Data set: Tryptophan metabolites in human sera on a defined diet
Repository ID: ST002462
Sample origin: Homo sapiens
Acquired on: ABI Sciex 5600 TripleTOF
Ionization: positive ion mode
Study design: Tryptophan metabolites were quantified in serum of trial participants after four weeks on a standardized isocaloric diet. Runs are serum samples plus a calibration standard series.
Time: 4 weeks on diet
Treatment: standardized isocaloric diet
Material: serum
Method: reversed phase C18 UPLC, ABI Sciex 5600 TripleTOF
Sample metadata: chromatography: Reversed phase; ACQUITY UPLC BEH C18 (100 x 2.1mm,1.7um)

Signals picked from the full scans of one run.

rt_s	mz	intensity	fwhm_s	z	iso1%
320	98.068	5.9e1	34	-	-
320	121.111	5.3e1	41	-	-
320	56.015	4.8e1	46	-	-
322	209.955	6.8e1	16	-	-
322	68.998	5.9e1	25	-	-
324	286.044	8.2e2	11	-	-
324	151.089	5.7e2	14	-	-
324	141.104	5.3e2	14	-	-
324	232.151	5.2e2	12	-	-
324	145.063	3.7e2	9	-	-
324	95.093	2.6e2	18	-	-
324	188.118	1.4e2	25	-	-
324	105.078	1.3e2	11	-	-
324	81.075	1.3e2	11	-	-
327	289.195	5.7e2	11	-	-
327	267.210	1.4e2	16	-	-
327	87.051	3.4e1	21	-	-
329	213.134	6.8e2	9	-	-
329	98.969	6.4e2	9	-	-
329	208.966	6.1e2	9	-	-
329	149.038	6.0e2	9	-	-
329	97.972	5.2e2	9	-	-
329	335.165	5.1e2	12	-	-
329	128.963	4.3e2	23	-	-
329	353.359	4.1e2	18	-	-
329	258.914	3.9e2	9	-	-
329	313.186	3.9e2	18	-	-
329	391.331	3.8e2	12	-	-
329	117.969	3.8e2	12	-	-
329	159.979	3.4e2	39	-	-
329	155.121	3.4e2	12	-	-
329	137.109	3.1e2	14	-	-
329	114.101	2.8e2	9	-	-
329	137.072	2.7e2	9	-	-
329	225.282	2.7e2	12	-	-
329	355.114	2.5e2	18	-	-
329	171.117	2.2e2	18	-	-
329	101.973	2.1e2	18	-	-
329	383.340	2.1e2	14	-	-
329	211.118	2.1e2	25	-	-
329	155.096	1.8e2	21	-	-
329	90.514	1.8e2	9	-	-
329	171.013	1.8e2	14	-	-
329	108.053	1.7e2	16	-	-
329	126.067	1.7e2	18	-	-
329	153.142	1.7e2	16	-	-
329	90.954	1.7e2	9	-	-
329	182.983	1.7e2	12	-	-
329	114.064	1.6e2	11	-	-
329	257.207	1.6e2	21	-	-
329	358.245	1.6e2	9	-	-
329	135.055	1.5e2	16	-	-
329	138.000	1.4e2	14	-	-
329	177.073	1.4e2	7	-	-
329	293.889	1.3e2	23	-	-
329	146.132	1.2e2	12	-	-
329	155.017	1.2e2	21	-	-
329	104.079	1.2e2	16	-	-
329	140.002	1.1e2	23	-	-
329	369.395	1.1e2	37	-	-
329	115.949	1.1e2	7	-	-
329	174.098	1.0e2	18	-	-
329	212.904	9.4e1	18	-	-
329	172.993	9.3e1	32	-	-
329	185.114	8.7e1	23	-	-
329	163.956	8.2e1	41	-	-
329	129.983	8.1e1	48	-	-
329	102.962	7.8e1	46	-	-
329	102.021	7.8e1	103	-	-
329	141.083	7.6e1	7	-	-
329	133.075	7.4e1	16	-	-
329	174.132	6.8e1	16	-	-
329	74.943	6.7e1	34	-	-
329	154.981	6.4e1	18	-	-
329	251.158	6.1e1	11	-	-
329	206.111	5.5e1	28	-	-
329	131.941	5.2e1	21	-	-
331	128.120	5.0e1	23	-	-
331	125.069	5.0e1	18	-	-
334	209.139	1.4e2	23	-	-
336	79.060	2.3e2	11	-	-
336	303.177	1.5e2	11	-	-
338	149.074	2.5e2	11	-	-
338	101.032	9.9e1	18	-	-
343	169.103	8.6e2	9	-	-
343	267.152	2.8e2	14	-	-
343	141.104	2.2e2	16	-	-
343	358.243	1.3e2	9	-	-
343	167.123	1.3e2	7	-	-
343	280.130	1.2e2	14	-	-
343	253.206	1.0e2	25	-	-
343	191.088	1.0e2	23	-	-
343	153.069	7.5e1	21	-	-
343	191.956	7.1e1	21	-	-
343	255.261	6.2e1	23	-	-
343	136.125	5.6e1	14	-	-
343	182.136	4.9e1	16	-	-
345	231.148	4.6e2	7	-	-
345	213.133	3.8e2	9	-	-
345	197.935	5.3e1	14	-	-
345	144.972	4.8e1	18	-	-
347	136.074	5.4e2	21	1	17
347	220.137	3.9e2	28	-	-
347	259.182	3.8e2	12	-	-
347	139.125	3.7e2	12	-	-
347	114.981	3.6e2	21	-	-
347	239.115	3.0e2	23	-	-
347	140.106	2.7e2	18	-	-
347	234.006	2.3e2	16	-	-
347	274.234	2.0e2	16	-	-
347	142.980	1.8e2	16	-	-
347	262.888	1.6e2	11	-	-
347	225.984	1.6e2	14	-	-
347	303.919	1.5e2	25	-	-
347	138.994	1.4e2	14	-	-
347	109.075	1.3e2	21	-	-
347	163.128	1.3e2	14	-	-
347	166.105	1.1e2	11	-	-
347	133.943	1.1e2	16	-	-
347	121.111	1.1e2	9	-	-
347	172.115	1.0e2	67	-	-
347	172.997	9.6e1	28	-	-
347	115.097	9.0e1	16	-	-
347	300.180	8.6e1	23	-	-
347	150.142	8.5e1	14	-	-
347	223.931	8.0e1	32	-	-
347	127.087	7.3e1	12	-	-
347	157.113	7.2e1	14	-	-
347	243.912	7.2e1	14	-	-
350	55.011	2.7e2	48	-	-
350	84.003	1.4e2	51	-	-
350	61.011	1.1e2	48	-	-
350	56.052	1.0e2	14	-	-
350	64.002	6.8e1	21	-	-
350	142.102	6.6e1	41	-	-
350	171.166	5.8e1	21	-	-
350	186.006	5.5e1	16	-	-
350	132.974	4.9e1	9	-	-
350	131.129	4.5e1	14	-	-
352	151.090	8.4e2	11	-	-
352	124.976	7.3e2	23	-	-
352	183.120	7.0e2	16	-	-
352	186.976	5.9e2	21	-	-
352	115.974	5.6e2	23	-	-
352	234.120	5.1e2	16	-	-
352	128.963	4.2e2	21	-	-
352	371.145	3.9e2	16	-	-
352	149.106	3.7e2	12	-	-
352	126.982	3.5e2	12	-	-
352	130.062	3.4e2	21	-	-
352	116.983	3.4e2	11	-	-
352	123.066	3.3e2	16	-	-
352	100.965	3.2e2	18	-	-
352	182.101	3.2e2	18	-	-
352	140.082	3.1e2	12	-	-
352	113.044	3.1e2	11	-	-
352	157.981	3.1e2	18	-	-
352	171.098	2.5e2	16	-	-
352	158.017	2.4e2	14	-	-
352	244.182	2.3e2	11	-	-
352	313.183	2.2e2	23	-	-
352	201.030	2.1e2	18	-	-
352	165.106	1.8e2	11	-	-
352	279.123	1.6e2	14	-	-
352	132.078	1.6e2	23	-	-
352	87.950	1.5e2	14	-	-
352	110.018	1.4e2	44	-	-
352	141.067	1.4e2	9	-	-
352	200.092	1.2e2	30	-	-
352	163.092	1.1e2	71	-	-
352	158.169	9.8e1	14	-	-
352	269.166	9.6e1	23	-	-
352	143.051	9.3e1	21	-	-
352	237.965	9.0e1	32	-	-
352	130.098	8.9e1	23	-	-
352	148.055	7.1e1	9	-	-
352	138.067	6.9e1	14	-	-
354	95.093	2.9e2	28	-	-
354	72.942	2.5e2	225	-	-
354	121.038	1.4e2	18	-	-
354	135.057	1.4e2	18	-	-
354	257.277	6.1e1	25	-	-
357	145.944	8.1e2	21	-	-
357	195.933	7.1e2	21	-	-
357	271.145	6.7e2	9	-	-
357	391.330	6.6e2	18	1	20
357	231.147	6.2e2	9	-	-
357	126.976	6.0e2	21	-	-
357	118.097	5.4e2	18	-	-
357	217.128	4.6e2	18	-	-
357	143.973	4.4e2	21	-	-
357	215.149	4.4e2	23	-	-
357	141.972	4.2e2	21	-	-
357	122.107	3.9e2	21	-	-
357	156.982	3.8e2	14	-	-
357	99.977	3.6e2	25	-	-
357	341.135	3.4e2	14	-	-
357	225.281	3.3e2	18	-	-
357	355.116	3.3e2	14	-	-
357	279.191	3.1e2	18	-	-
357	128.981	2.8e2	16	-	-
357	127.050	2.7e2	23	-	-
357	84.966	2.6e2	25	-	-
357	223.087	2.5e2	14	-	-
357	218.135	2.5e2	21	-	-
357	104.018	2.3e2	16	-	-
357	275.919	2.2e2	16	-	-
357	124.097	2.2e2	41	-	-
357	121.075	2.1e2	14	-	-
357	199.118	2.1e2	32	-	-
357	98.992	2.0e2	41	-	-
357	235.194	2.0e2	16	-	-
357	110.970	1.9e2	16	-	-
357	197.108	1.9e2	23	-	-
357	147.127	1.9e2	14	-	-
357	146.074	1.9e2	11	-	-
357	238.168	1.9e2	14	-	-
357	99.957	1.8e2	16	-	-
357	175.995	1.8e2	23	-	-
357	135.957	1.8e2	51	-	-
357	125.976	1.7e2	18	-	-
357	217.885	1.6e2	7	-	-
357	181.104	1.6e2	18	-	-
357	177.072	1.5e2	21	-	-
357	122.975	1.4e2	48	-	-
357	101.067	1.4e2	11	-	-
357	160.112	1.2e2	7	-	-
357	109.038	1.2e2	23	-	-
357	223.156	1.1e2	18	-	-
357	181.141	1.0e2	25	-	-
357	111.975	9.8e1	12	-	-
357	95.058	9.0e1	16	-	-
357	144.079	8.9e1	16	-	-
357	100.940	8.3e1	23	-	-
357	198.099	7.8e1	16	-	-
357	111.125	7.8e1	25	-	-
357	193.937	7.7e1	21	-	-
357	178.141	7.4e1	28	-	-
357	135.938	6.5e1	21	-	-
359	283.148	3.0e2	21	-	-
359	139.089	1.5e2	14	-	-
359	372.146	1.1e2	21	-	-
359	193.105	8.7e1	30	-	-
359	184.904	8.0e1	25	-	-
361	157.101	3.5e2	9	-	-
361	166.103	3.2e2	11	-	-
361	111.090	2.9e2	14	-	-
361	187.117	1.3e2	11	-	-
361	211.124	9.4e1	21	-	-
361	355.155	8.9e1	16	-	-
363	271.081	5.5e2	9	-	-
363	217.214	1.7e2	9	-	-
363	120.092	1.6e2	16	-	-
366	179.125	6.9e2	9	-	-
366	137.109	5.8e2	11	-	-
366	67.058	4.7e2	7	-	-
366	119.096	4.2e2	11	-	-
366	151.125	3.4e2	18	-	-
366	123.091	2.1e2	23	-	-
366	133.113	2.0e2	11	-	-
366	81.076	1.3e2	25	-	-
366	93.077	1.2e2	64	-	-
368	191.090	5.7e1	11	-	-
370	79.060	1.4e2	18	-	-
370	165.107	1.2e2	30	-	-
373	127.051	1.8e2	16	-	-
373	94.973	1.6e2	21	-	-
373	125.997	1.5e2	23	-	-
373	99.957	1.2e2	21	-	-
375	125.107	5.4e2	9	-	-
375	139.088	3.2e2	9	-	-
375	143.120	2.0e2	11	-	-
375	107.095	1.6e2	16	-	-
375	144.117	9.5e1	11	-	-
375	127.086	7.5e1	23	-	-
375	218.952	6.8e1	67	-	-
377	241.170	7.9e2	9	-	-
377	145.944	6.1e2	23	-	-
377	372.304	4.3e2	9	-	-
377	122.107	2.8e2	21	-	-
377	100.965	2.8e2	23	-	-
377	128.981	2.2e2	14	-	-
377	157.982	2.1e2	18	-	-
377	265.135	1.8e2	30	-	-
377	234.008	1.7e2	14	-	-
377	155.098	1.6e2	41	-	-
377	132.078	1.5e2	16	-	-
377	207.121	1.4e2	18	-	-
377	413.314	1.3e2	14	-	-
377	126.067	1.3e2	16	-	-
377	85.947	1.3e2	11	-	-
377	172.995	1.2e2	30	-	-
377	262.886	1.2e2	14	-	-
377	223.931	1.1e2	11	-	-
377	188.033	8.9e1	14	-	-
377	150.142	8.0e1	64	-	-
377	132.114	7.0e1	21	-	-
377	138.070	6.4e1	25	-	-
380	377.259	8.6e2	14	-	-
380	71.934	2.5e2	18	-	-
380	161.028	1.5e2	23	-	-
380	97.963	1.3e2	21	-	-
380	56.053	1.1e2	23	-	-
380	132.015	9.0e1	25	-	-
380	70.996	8.5e1	21	-	-
380	124.051	8.1e1	71	-	-
380	116.081	6.2e1	16	-	-
380	137.999	5.1e1	16	-	-
382	172.150	7.7e2	11	-	-
382	236.194	7.4e2	11	-	-
382	175.052	6.5e2	11	-	-
382	98.969	5.4e2	21	-	-
382	303.213	5.2e2	16	-	-
382	136.074	4.6e2	21	-	-
382	219.197	4.2e2	16	-	-
382	171.118	3.9e2	18	-	-
382	118.096	3.6e2	21	-	-
382	128.963	3.6e2	21	-	-
382	141.972	3.5e2	21	-	-
382	173.097	3.4e2	18	-	-
382	218.047	3.3e2	21	-	-
382	137.076	3.1e2	7	-	-
382	353.358	3.1e2	14	-	-
382	261.160	2.9e2	18	-	-
382	371.145	2.8e2	21	-	-
382	205.107	2.7e2	25	-	-
382	267.150	2.6e2	16	-	-
382	281.226	2.6e2	14	-	-
382	187.080	2.3e2	18	-	-
382	203.074	2.2e2	14	-	-
382	327.116	2.1e2	16	-	-
382	91.061	1.9e2	37	-	-
382	209.102	1.9e2	14	-	-
382	237.136	1.8e2	14	-	-
382	166.102	1.8e2	9	-	-
382	237.191	1.7e2	16	-	-
382	145.968	1.7e2	21	-	-
382	140.001	1.7e2	7	-	-
382	167.090	1.6e2	16	-	-
382	383.340	1.6e2	12	-	-
382	191.959	1.6e2	16	-	-
382	122.975	1.5e2	18	-	-
382	279.191	1.4e2	16	-	-
382	111.053	1.3e2	14	-	-
382	136.126	1.3e2	21	-	-
382	171.093	1.3e2	11	-	-
382	104.079	1.1e2	16	-	-
382	102.021	1.0e2	21	-	-
382	355.150	9.8e1	14	-	-
382	96.053	9.3e1	39	-	-
382	170.099	8.5e1	14	-	-
382	122.092	7.2e1	30	-	-
382	100.120	6.5e1	48	-	-
384	299.179	7.9e2	16	-	-
384	193.141	2.8e2	14	-	-
384	193.103	1.9e2	23	-	-
384	301.180	1.5e2	21	-	-
384	279.126	1.5e2	34	-	-
384	113.070	1.3e2	14	-	-
384	74.065	1.1e2	53	-	-
384	53.847	9.1e1	28	-	-
384	221.140	9.0e1	39	-	-
384	154.140	7.1e1	14	-	-
384	121.111	6.8e1	18	-	-
384	181.140	5.7e1	23	-	-
386	285.164	8.1e2	18	-	-
386	215.149	3.2e2	14	-	-
386	114.101	3.0e2	25	-	-
386	179.125	2.5e2	9	-	-
386	87.951	2.0e2	12	-	-
386	230.125	1.9e2	23	-	-
386	200.116	1.7e2	21	-	-
386	112.087	1.6e2	14	-	-
386	169.138	1.6e2	21	-	-
386	254.166	1.5e2	21	-	-
386	134.083	1.1e2	30	-	-
386	116.985	1.0e2	37	-	-
391	153.142	2.0e2	16	-	-
391	135.130	1.4e2	21	-	-
393	242.135	6.1e2	9	-	-
393	87.051	4.0e2	14	-	-
396	55.014	1.2e2	18	-	-
396	182.102	7.1e1	25	-	-
396	64.002	4.2e1	16	-	-
398	125.107	1.7e2	14	-	-
398	171.095	1.0e2	18	-	-
398	195.139	8.6e1	30	-	-
398	149.073	7.5e1	14	-	-
398	170.135	5.7e1	28	-	-
398	196.931	5.2e1	11	-	-
398	225.982	4.8e1	14	-	-
398	111.972	3.8e1	9	-	-
398	116.938	3.7e1	9	-	-
400	421.288	2.0e2	11	-	-
403	126.980	1.7e2	14	-	-
403	144.115	9.3e1	44	-	-
403	108.054	6.0e1	44	-	-
405	155.085	8.2e2	16	-	-
405	181.102	3.3e2	14	-	-
405	325.260	2.9e2	9	-	-
